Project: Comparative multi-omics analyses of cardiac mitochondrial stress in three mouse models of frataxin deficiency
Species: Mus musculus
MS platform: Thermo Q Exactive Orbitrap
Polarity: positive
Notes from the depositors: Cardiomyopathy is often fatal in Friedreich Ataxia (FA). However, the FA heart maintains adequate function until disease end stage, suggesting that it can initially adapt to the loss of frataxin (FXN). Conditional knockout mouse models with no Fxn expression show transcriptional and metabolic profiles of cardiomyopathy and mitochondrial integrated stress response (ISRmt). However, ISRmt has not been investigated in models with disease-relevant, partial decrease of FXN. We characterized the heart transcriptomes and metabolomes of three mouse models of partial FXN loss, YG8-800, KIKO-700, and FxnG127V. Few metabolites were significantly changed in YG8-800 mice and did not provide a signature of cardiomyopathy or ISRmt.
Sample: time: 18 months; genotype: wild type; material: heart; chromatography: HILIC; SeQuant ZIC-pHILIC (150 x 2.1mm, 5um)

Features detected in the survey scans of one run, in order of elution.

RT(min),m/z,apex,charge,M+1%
18.89,196.119,5.8e4,-,-
18.89,190.058,5.8e4,-,-
18.89,247.166,5.7e4,-,-
18.89,217.011,5.7e4,-,-
18.89,134.056,5.6e4,-,-
18.89,151.048,5.1e4,-,-
18.89,129.085,5.0e4,-,-
18.89,185.053,4.6e4,-,-
18.89,160.097,4.6e4,-,-
18.89,224.078,4.3e4,-,-
18.89,112.967,4.2e4,-,-
18.89,71.060,4.2e4,-,-
18.89,167.056,4.0e4,-,-
18.91,145.061,5.0e5,-,-
18.91,103.086,4.1e5,-,-
18.91,172.072,3.9e5,-,-
18.91,91.050,3.5e5,-,-
18.91,145.097,3.3e5,-,-
18.91,130.097,2.9e5,-,-
18.91,154.061,2.9e5,-,-
18.91,186.087,2.9e5,-,-
18.91,174.087,2.7e5,-,-
18.91,90.055,2.5e5,-,-
18.91,146.056,1.8e5,-,-
18.91,85.040,1.8e5,-,-
18.91,175.071,1.7e5,-,-
18.91,201.098,1.5e5,-,-
18.91,173.092,1.5e5,-,-
18.91,200.103,1.4e5,-,-
18.91,131.045,1.3e5,-,-
18.91,187.082,1.3e5,-,-
18.91,161.056,1.3e5,-,-
18.91,185.092,1.2e5,-,-
18.91,202.082,1.1e5,-,-
18.91,118.069,1.1e5,-,-
18.91,187.071,1.0e5,-,-
18.91,188.067,1.0e5,-,-
18.91,72.044,9.7e4,-,-
18.91,172.108,9.6e4,-,-
18.91,136.051,9.1e4,-,-
18.91,170.056,8.9e4,-,-
18.91,111.066,8.6e4,-,-
18.91,183.077,8.1e4,-,-
18.91,154.047,7.9e4,-,-
18.91,178.072,7.6e4,-,-
18.91,196.072,7.5e4,-,-
18.91,208.069,7.4e4,-,-
18.91,221.064,7.1e4,-,-
18.91,185.067,7.1e4,-,-
18.91,223.083,6.9e4,-,-
18.91,96.044,6.9e4,-,-
18.91,204.098,6.9e4,-,-
18.91,96.056,6.8e4,-,-
18.91,250.093,6.7e4,-,-
18.91,228.098,6.5e4,-,-
18.91,217.093,6.3e4,-,-
18.91,171.037,6.2e4,-,-
18.91,152.093,6.0e4,-,-
18.91,133.975,6.0e4,-,-
18.91,135.053,5.7e4,-,-
18.91,170.103,5.4e4,-,-
18.91,86.071,5.2e4,-,-
18.91,152.043,5.0e4,-,-
18.91,176.103,4.9e4,-,-
18.91,205.069,4.9e4,-,-
18.91,153.085,4.9e4,-,-
18.91,179.053,4.9e4,-,-
18.91,204.088,4.9e4,-,-
18.91,191.066,4.9e4,-,-
18.91,224.064,4.9e4,-,-
18.91,191.054,4.7e4,-,-
18.91,186.124,4.0e4,-,-
18.91,165.087,4.0e4,-,-
18.91,150.078,3.9e4,-,-
18.91,349.074,3.8e4,-,-
18.94,158.986,3.6e4,-,-
18.96,125.084,1.5e5,-,-
18.98,173.006,9.5e4,-,-
18.98,146.045,4.9e4,-,-
18.98,103.058,4.8e4,-,-
18.98,86.024,4.7e4,-,-
18.98,92.034,4.7e4,-,-
18.98,99.092,4.0e4,-,-
19.02,76.039,2.1e5,-,-
19.02,155.043,1.7e5,-,-
19.02,104.034,1.5e5,-,-
19.02,119.045,1.5e5,-,-
19.02,126.016,1.4e5,-,-
19.02,141.027,1.3e5,-,-
19.02,88.039,1.2e5,-,-
19.02,183.037,6.1e4,-,-
19.02,89.034,5.6e4,-,-
19.02,136.057,5.6e4,-,-
19.02,121.061,5.5e4,-,-
19.02,231.109,4.8e4,-,-
19.02,161.117,4.5e4,-,-
19.02,157.022,4.4e4,-,-
19.02,209.053,4.2e4,-,-
19.02,150.040,4.0e4,-,-
19.04,154.072,2.9e5,-,-
19.04,156.027,8.7e4,-,-
19.04,125.096,5.2e4,-,-
19.04,168.069,4.5e4,-,-
19.06,100.050,5.1e5,-,-
19.06,147.076,4.6e5,-,-
19.06,118.061,4.3e5,-,-
19.06,100.039,4.0e5,-,-
19.06,84.044,3.5e5,-,-
19.06,110.071,3.3e5,-,-
19.06,102.091,2.2e5,-,-
19.06,125.032,1.8e5,-,-
19.06,129.077,1.7e5,-,-
19.06,144.065,1.7e5,-,-
19.06,101.035,1.5e5,-,-
19.06,116.045,1.4e5,-,-
19.06,88.050,1.3e5,-,-
19.06,115.095,1.3e5,-,-
19.06,162.087,1.1e5,-,-
19.06,88.076,1.0e5,-,-
19.06,97.040,9.8e4,-,-
19.06,143.056,9.4e4,-,-
19.06,160.060,7.4e4,-,-
19.06,147.113,7.3e4,-,-
19.06,127.098,6.7e4,-,-
19.06,162.076,6.5e4,-,-
19.06,186.099,6.1e4,-,-
19.06,174.051,5.5e4,-,-
19.06,136.067,5.4e4,-,-
19.06,92.071,5.3e4,-,-
19.06,238.130,5.1e4,-,-
19.06,184.083,4.9e4,-,-
19.06,215.077,4.8e4,-,-
19.06,162.066,4.7e4,-,-
19.06,104.107,4.6e4,-,-
19.06,107.060,4.5e4,-,-
19.06,178.972,4.5e4,-,-
19.06,156.113,4.4e4,-,-
19.06,183.124,4.3e4,-,-
19.06,121.038,4.0e4,-,-
19.06,143.070,3.9e4,-,-
19.08,111.055,5.0e5,-,-
19.08,168.077,4.6e5,-,-
19.08,84.056,4.5e5,-,-
19.08,127.061,4.3e5,-,-
19.08,127.087,4.1e5,-,-
19.08,158.092,4.1e5,-,-
19.08,127.050,4.0e5,-,-
19.08,348.070,3.9e5,-,-
19.08,167.093,3.8e5,-,-
19.08,97.076,3.6e5,-,-
19.08,160.072,3.5e5,-,-
19.08,154.097,3.5e5,-,-
19.08,112.050,3.4e5,-,-
19.08,171.088,3.4e5,-,-
19.08,183.088,3.3e5,-,-
19.08,89.071,3.2e5,-,-
19.08,182.092,3.2e5,-,-
19.08,179.093,3.2e5,-,-
19.08,136.087,3.2e5,-,-
19.08,195.088,3.1e5,-,-
19.08,128.045,3.1e5,-,-
19.08,165.077,3.1e5,-,-
19.08,154.061,3.0e5,-,-
19.08,115.087,2.7e5,-,-
19.08,142.097,2.7e5,-,-
19.08,124.051,2.6e5,-,-
19.08,213.098,2.5e5,-,-
19.08,157.072,2.5e5,-,-
19.08,139.098,2.5e5,-,-
19.08,151.098,2.4e5,-,-
19.08,171.076,2.3e5,-,-
19.08,169.072,2.3e5,-,-
19.08,150.066,2.3e5,-,-
19.08,171.113,2.3e5,-,-
19.08,105.066,2.3e5,-,-
19.08,197.103,2.2e5,-,-
19.08,164.082,2.1e5,-,-
19.08,146.092,2.1e5,-,-
19.08,123.066,2.1e5,-,-
19.08,166.097,2.1e5,-,-
19.08,198.087,2.1e5,-,-
19.08,169.108,2.0e5,-,-
19.08,181.072,2.0e5,-,-
19.08,125.082,2.0e5,-,-
19.08,139.048,2.0e5,-,-
19.08,185.103,1.9e5,-,-
19.08,95.060,1.9e5,-,-
19.08,149.082,1.9e5,-,-
19.08,209.103,1.9e5,-,-
19.08,86.060,1.9e5,-,-
19.08,139.061,1.9e5,-,-
19.08,167.043,1.8e5,-,-
19.08,139.050,1.8e5,-,-
19.08,156.990,1.8e5,-,-
19.08,158.056,1.8e5,-,-
19.08,180.077,1.7e5,-,-
19.08,149.023,1.5e5,-,-
19.08,194.104,1.5e5,-,-
19.08,191.093,1.5e5,-,-
19.08,108.056,1.5e5,-,-
19.08,137.071,1.5e5,-,-
19.08,163.098,1.5e5,-,-
19.08,159.087,1.5e5,-,-
19.08,153.066,1.5e5,-,-
19.08,181.108,1.4e5,-,-
19.08,177.077,1.4e5,-,-
19.08,193.108,1.4e5,-,-
19.08,178.058,1.3e5,-,-
19.08,162.112,1.3e5,-,-
19.08,184.108,1.3e5,-,-
19.08,112.039,1.3e5,-,-
19.08,157.097,1.3e5,-,-
19.08,152.057,1.3e5,-,-
19.08,180.088,1.3e5,-,-
19.08,188.103,1.2e5,-,-
19.08,164.043,1.2e5,-,-
19.08,148.072,1.2e5,-,-
19.08,173.103,1.2e5,-,-
19.08,194.092,1.2e5,-,-
19.08,166.061,1.2e5,-,-
19.08,225.098,1.1e5,-,-
19.08,151.061,1.1e5,-,-
19.08,207.088,1.1e5,-,-
19.08,190.082,1.1e5,-,-
19.08,143.045,1.1e5,-,-
19.08,211.083,1.1e5,-,-
19.08,227.114,1.1e5,-,-
19.08,145.007,1.1e5,-,-
19.08,182.053,1.0e5,-,-
19.08,163.071,1.0e5,-,-
19.08,160.133,1.0e5,-,-
19.08,192.088,1.0e5,-,-
19.08,212.114,1.0e5,-,-
19.08,196.083,1.0e5,-,-
19.08,198.098,1.0e5,-,-
19.08,221.103,9.7e4,-,-
19.08,206.103,9.4e4,-,-
19.08,173.067,9.3e4,-,-
19.08,155.056,9.3e4,-,-
19.08,210.098,9.2e4,-,-
19.08,145.072,9.2e4,-,-
19.08,134.071,9.2e4,-,-
19.08,196.108,9.1e4,-,-
19.08,175.098,9.1e4,-,-
19.08,214.082,9.1e4,-,-
19.08,116.034,8.9e4,-,-
19.08,178.097,8.9e4,-,-
19.08,178.109,8.9e4,-,-
19.08,112.076,8.9e4,-,-
19.08,176.093,8.7e4,-,-
19.08,148.087,8.7e4,-,-
19.08,220.119,8.6e4,-,-
19.08,164.093,8.6e4,-,-
19.08,135.067,8.5e4,-,-
19.08,224.114,8.5e4,-,-
19.08,169.058,8.3e4,-,-
19.08,199.119,8.3e4,-,-
19.08,370.052,8.2e4,-,-
19.08,173.056,8.0e4,-,-
19.08,161.082,7.8e4,-,-
19.08,125.034,7.8e4,-,-
19.08,210.087,7.7e4,-,-
19.08,111.092,7.7e4,-,-
19.08,167.081,7.7e4,-,-
19.08,222.098,7.6e4,-,-
19.08,205.108,7.6e4,-,-
19.08,236.114,7.6e4,-,-
19.08,215.114,7.6e4,-,-
19.08,211.119,7.5e4,-,-
19.08,136.051,7.5e4,-,-
19.08,176.067,7.5e4,-,-
19.08,218.103,7.4e4,-,-
19.08,200.067,7.3e4,-,-
19.08,216.098,7.3e4,-,-
19.08,168.113,7.3e4,-,-
19.08,190.108,7.2e4,-,-
19.08,182.104,7.1e4,-,-
19.08,181.058,7.0e4,-,-
19.08,115.061,6.7e4,-,-
19.08,239.114,6.6e4,-,-
19.08,150.102,6.6e4,-,-
19.08,240.109,6.4e4,-,-
19.08,237.098,6.4e4,-,-
19.08,168.088,6.4e4,-,-
19.08,193.072,6.4e4,-,-
19.08,165.113,6.4e4,-,-
19.08,196.072,6.3e4,-,-
19.08,223.119,6.3e4,-,-
19.08,229.154,6.2e4,-,-
19.08,208.119,6.2e4,-,-
19.08,208.083,6.2e4,-,-
19.08,109.076,6.2e4,-,-
19.08,189.098,6.2e4,-,-
19.08,229.093,6.1e4,-,-
19.08,169.097,6.1e4,-,-
19.08,120.056,6.1e4,-,-
19.08,206.053,6.1e4,-,-
19.08,217.069,6.0e4,-,-
19.08,201.087,5.9e4,-,-
19.08,180.038,5.9e4,-,-
19.08,228.109,5.7e4,-,-
19.08,235.080,5.7e4,-,-
19.08,198.048,5.5e4,-,-
19.08,165.066,5.3e4,-,-
19.08,241.093,5.3e4,-,-
19.08,151.050,5.3e4,-,-
19.08,175.083,5.3e4,-,-
19.08,149.071,5.2e4,-,-
19.08,197.067,5.2e4,-,-
19.08,226.093,5.2e4,-,-
19.08,160.108,5.1e4,-,-
19.08,264.072,5.0e4,-,-
19.08,252.109,4.9e4,-,-
19.08,248.114,4.9e4,-,-
19.08,268.104,4.9e4,-,-
19.08,234.098,4.8e4,-,-
19.08,151.087,4.8e4,-,-
19.08,232.119,4.7e4,-,-
19.08,156.066,4.6e4,-,-
19.08,166.072,4.6e4,-,-
19.08,177.113,4.6e4,-,-
19.08,238.093,4.5e4,-,-
19.08,220.069,4.5e4,-,-
19.08,174.076,4.5e4,-,-
19.08,157.108,4.4e4,-,-
19.08,203.093,4.3e4,-,-
19.08,156.088,4.3e4,-,-
19.08,72.081,4.2e4,-,-
19.08,149.060,4.2e4,-,-
19.08,176.082,4.1e4,-,-
19.08,202.108,3.9e4,-,-
19.10,205.029,3.0e5,-,-
19.10,163.018,3.0e5,-,-
19.10,281.099,6.2e4,-,-
19.10,206.067,4.9e4,-,-
19.10,160.097,4.5e4,-,-
19.10,139.112,4.3e4,-,-
19.13,136.022,1.7e5,-,-
19.13,248.078,1.1e5,-,-
19.13,308.091,1.0e5,-,-
19.13,120.024,7.7e4,-,-
19.13,107.070,4.4e4,-,-
19.13,127.112,4.2e4,-,-
19.15,104.992,1.6e5,-,-
19.15,127.075,6.6e4,-,-
19.15,157.086,4.1e4,-,-
19.15,140.034,3.9e4,-,-
19.15,171.138,3.5e4,-,-
19.17,129.091,1.4e5,-,-
19.17,128.107,9.9e4,-,-
19.17,142.123,4.9e4,-,-
